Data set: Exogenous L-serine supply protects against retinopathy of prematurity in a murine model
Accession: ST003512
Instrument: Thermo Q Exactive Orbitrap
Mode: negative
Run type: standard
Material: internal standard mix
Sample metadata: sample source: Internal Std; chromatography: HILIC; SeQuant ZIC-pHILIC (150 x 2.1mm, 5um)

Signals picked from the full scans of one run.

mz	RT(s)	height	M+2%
210.0773	1060	1.2e4	-
115.0288	1061	6.9e3	-
196.9031	1064	6.4e3	-
110.0347	1065	3.7e4	-
204.0879	1068	1.1e4	-
106.0599	1068	1.1e4	-
286.9111	1069	1.2e4	-
154.9803	1071	1.5e4	-
236.9202	1071	6.5e3	-
149.0456	1072	2.3e4	-
138.0295	1072	8.3e3	-
79.0290	1072	6.9e3	-
216.9207	1073	1.3e4	-
172.9156	1075	3.3e4	-
148.0615	1075	8.0e3	-
196.9030	1077	8.3e3	-
169.0507	1077	7.8e3	-
221.8066	1077	6.6e3	-
176.0817	1077	6.4e3	-
198.9531	1077	6.3e3	-
274.9053	1079	8.7e3	-
342.9969	1079	6.7e3	-
100.0391	1079	6.4e3	-
256.8946	1080	8.1e3	-
78.3642	1080	7.3e3	-
335.9370	1080	6.4e3	-
120.0190	1083	4.2e4	-
76.9808	1083	1.4e4	-
150.9457	1087	6.4e3	-
235.9525	1088	1.9e4	-
312.8979	1088	1.7e4	-
173.9607	1088	8.5e3	-
120.0203	1091	2.1e4	-
164.0102	1093	2.9e4	-
142.0153	1093	2.1e4	-
196.0516	1093	1.3e4	-
178.9824	1095	4.2e4	-
172.9967	1095	2.5e4	-
74.9926	1095	1.9e4	-
164.0817	1097	6.6e3	-
172.9160	1098	3.2e4	-
106.0199	1098	9.6e3	-
180.9902	1098	8.0e3	-
196.9353	1101	1.0e4	-
136.9352	1104	1.8e4	-
203.8678	1104	8.2e3	-
172.9979	1108	3.1e4	-
154.9811	1108	1.7e4	-
119.0389	1108	1.6e4	-
76.9811	1109	1.4e4	-
149.0456	1112	2.1e4	-
161.0456	1112	1.4e4	-
174.0772	1112	9.6e3	-
203.0926	1112	9.4e3	-
210.0774	1112	9.2e3	-
117.0193	1112	8.5e3	-
199.0613	1112	7.4e3	-
196.0616	1112	6.8e3	-
178.0609	1112	6.8e3	-
102.0548	1113	6.5e3	-
216.9206	1117	1.1e4	-
184.0616	1117	1.1e4	-
158.0711	1117	7.5e3	-
106.0203	1117	7.3e3	-
161.0457	1119	1.1e4	-
228.0880	1119	9.9e3	-
159.0300	1119	6.2e3	-
314.8726	1124	7.4e3	-
178.9824	1126	4.2e4	-
221.8062	1126	6.4e3	-
334.8721	1128	7.0e3	-
305.9265	1128	6.6e3	-
235.9200	1128	6.4e3	-
304.9269	1130	2.3e4	-
254.9057	1130	1.5e4	-
93.0083	1130	1.0e4	-
137.0456	1130	6.8e3	-
179.0562	1130	6.8e3	-
200.0565	1130	6.2e3	-
136.9352	1131	2.3e4	-
176.9279	1131	2.2e4	-
106.0599	1131	6.9e3	-
195.9381	1133	1.4e4	-
133.0394	1134	1.1e4	-
121.0199	1134	8.1e3	-
138.0296	1134	6.4e3	-
340.8391	1135	2.0e4	-
362.8211	1137	8.2e3	-
334.9376	1138	2.1e4	-
371.8673	1138	1.0e4	-
243.0990	1138	8.7e3	-
88.4657	1139	6.3e3	-
78.3642	1141	6.6e3	-
143.0350	1141	6.3e3	-
229.0833	1141	6.2e3	-
370.8679	1142	2.8e4	-
244.9600	1143	2.9e4	-
311.9007	1143	2.5e4	-
168.9475	1143	1.5e4	-
294.8872	1145	2.4e4	-
